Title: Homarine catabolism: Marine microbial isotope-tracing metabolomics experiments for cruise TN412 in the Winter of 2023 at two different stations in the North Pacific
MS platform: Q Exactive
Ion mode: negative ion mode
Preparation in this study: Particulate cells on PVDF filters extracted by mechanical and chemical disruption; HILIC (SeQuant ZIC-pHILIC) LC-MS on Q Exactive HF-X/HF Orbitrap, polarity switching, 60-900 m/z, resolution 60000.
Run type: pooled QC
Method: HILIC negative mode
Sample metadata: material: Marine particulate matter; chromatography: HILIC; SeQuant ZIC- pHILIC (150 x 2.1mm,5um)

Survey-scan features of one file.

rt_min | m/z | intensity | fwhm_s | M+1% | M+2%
10.44 | 61.011 | 3.7e4 | 12 | - | -
10.44 | 212.018 | 3.7e4 | 21 | - | -
10.44 | 114.935 | 3.2e4 | 19 | - | -
10.44 | 239.113 | 2.3e4 | 6 | - | -
10.45 | 88.987 | 2.3e5 | 15 | - | -
10.45 | 197.808 | 8.2e4 | 5 | - | -
10.45 | 119.946 | 8.1e4 | 15 | - | -
10.45 | 150.055 | 5.3e4 | 6 | - | -
10.45 | 116.892 | 3.4e4 | 18 | - | -
10.45 | 212.960 | 3.3e4 | 9 | - | -
10.45 | 228.070 | 3.1e4 | 9 | - | -
10.45 | 153.868 | 2.8e4 | 6 | - | -
10.45 | 152.851 | 2.6e4 | 16 | - | -
10.47 | 286.912 | 9.7e4 | 12 | - | -
10.47 | 135.894 | 7.9e4 | 13 | - | -
10.47 | 328.169 | 7.2e4 | 13 | - | -
10.47 | 288.909 | 6.2e4 | 10 | - | -
10.47 | 172.948 | 5.9e4 | 6 | - | -
10.47 | 174.946 | 5.7e4 | 13 | - | -
10.47 | 188.092 | 3.9e4 | 23 | - | -
10.47 | 148.112 | 3.2e4 | 20 | - | -
10.47 | 156.990 | 2.8e4 | 8 | - | -
10.48 | 61.002 | 2.2e5 | 6 | - | -
10.48 | 136.891 | 2.1e5 | 30 | - | -
10.48 | 210.931 | 2.0e5 | 12 | - | -
10.48 | 120.056 | 1.6e5 | 7 | - | -
10.48 | 130.040 | 1.4e5 | 7 | - | -
10.48 | 330.919 | 1.3e5 | 12 | 26 | 46
10.48 | 140.872 | 1.1e5 | 14 | - | -
10.48 | 118.040 | 1.1e5 | 6 | - | -
10.48 | 105.045 | 1.0e5 | 10 | - | -
10.48 | 171.067 | 1.0e5 | 8 | - | -
10.48 | 90.009 | 9.7e4 | 5 | - | -
10.48 | 157.051 | 8.6e4 | 8 | - | -
10.48 | 134.864 | 7.8e4 | 33 | - | -
10.48 | 133.051 | 7.4e4 | 14 | - | -
10.48 | 242.104 | 6.6e4 | 16 | - | -
10.48 | 122.035 | 6.5e4 | 6 | - | -
10.48 | 130.956 | 5.9e4 | 12 | - | -
10.48 | 209.934 | 4.9e4 | 15 | - | -
10.48 | 329.923 | 4.8e4 | 9 | - | -
10.48 | 225.026 | 4.7e4 | 10 | - | -
10.48 | 189.077 | 4.3e4 | 19 | - | -
10.48 | 140.071 | 4.1e4 | 23 | - | -
10.48 | 154.848 | 3.1e4 | 17 | - | -
10.48 | 154.947 | 2.3e4 | 8 | - | -
10.50 | 130.995 | 7.2e4 | 14 | - | -
10.50 | 160.842 | 5.3e4 | 14 | - | -
10.50 | 314.906 | 5.2e4 | 11 | - | -
10.50 | 132.899 | 4.4e4 | 19 | - | -
10.50 | 161.045 | 4.3e4 | 21 | - | -
10.50 | 157.011 | 3.3e4 | 27 | - | -
10.50 | 336.899 | 2.7e4 | 6 | - | -
10.50 | 284.775 | 2.4e4 | 8 | - | -
10.51 | 312.909 | 1.1e5 | 12 | - | -
10.51 | 170.996 | 9.7e4 | 17 | - | -
10.51 | 179.034 | 9.0e4 | 11 | - | -
10.51 | 155.910 | 7.2e4 | 10 | - | -
10.51 | 275.078 | 7.1e4 | 10 | - | -
10.51 | 167.091 | 6.9e4 | 7 | - | -
10.51 | 157.908 | 5.5e4 | 14 | - | -
10.51 | 162.842 | 5.2e4 | 19 | - | -
10.51 | 164.839 | 4.5e4 | 18 | - | -
10.51 | 268.801 | 3.1e4 | 10 | - | -
10.53 | 406.903 | 2.0e5 | 12 | 24 | -
10.53 | 196.065 | 1.5e5 | 35 | - | -
10.53 | 145.051 | 1.3e5 | 10 | - | -
10.53 | 128.998 | 1.3e5 | 10 | - | -
10.53 | 132.867 | 9.5e4 | 14 | - | -
10.53 | 258.921 | 6.9e4 | 15 | - | -
10.53 | 159.067 | 6.3e4 | 13 | - | -
10.53 | 163.062 | 6.2e4 | 13 | - | -
10.53 | 150.066 | 4.8e4 | 12 | - | -
10.53 | 128.900 | 4.8e4 | 21 | - | -
10.53 | 306.013 | 4.3e4 | 19 | - | -
10.53 | 114.894 | 4.0e4 | 16 | - | -
10.53 | 131.889 | 3.7e4 | 28 | - | -
10.53 | 247.082 | 3.7e4 | 12 | - | -
10.53 | 168.857 | 3.7e4 | 12 | - | -
10.53 | 124.051 | 3.5e4 | 8 | - | -
10.53 | 175.072 | 3.4e4 | 18 | - | -
10.53 | 107.024 | 3.4e4 | 13 | - | -
10.53 | 347.891 | 3.3e4 | 21 | - | -
10.53 | 210.842 | 3.1e4 | 13 | - | -
10.53 | 78.958 | 3.0e4 | 19 | - | -
10.53 | 165.091 | 3.0e4 | 7 | - | -
10.53 | 135.044 | 2.7e4 | 10 | - | -
10.53 | 205.074 | 2.4e4 | 9 | - | -
10.53 | 319.990 | 2.3e4 | 9 | - | -
10.53 | 179.056 | 2.2e4 | 11 | - | -
10.53 | 114.019 | 2.2e4 | 13 | - | -
10.54 | 96.921 | 2.1e5 | 22 | - | -
10.54 | 110.898 | 1.8e5 | 26 | - | -
10.54 | 169.098 | 1.5e5 | 19 | - | -
10.54 | 132.885 | 1.1e5 | 23 | - | -
10.54 | 95.975 | 9.6e4 | 26 | - | -
10.54 | 152.883 | 8.0e4 | 16 | - | -
10.54 | 304.016 | 7.2e4 | 16 | - | -
10.54 | 223.029 | 5.9e4 | 11 | - | -
10.54 | 232.924 | 5.8e4 | 14 | - | -
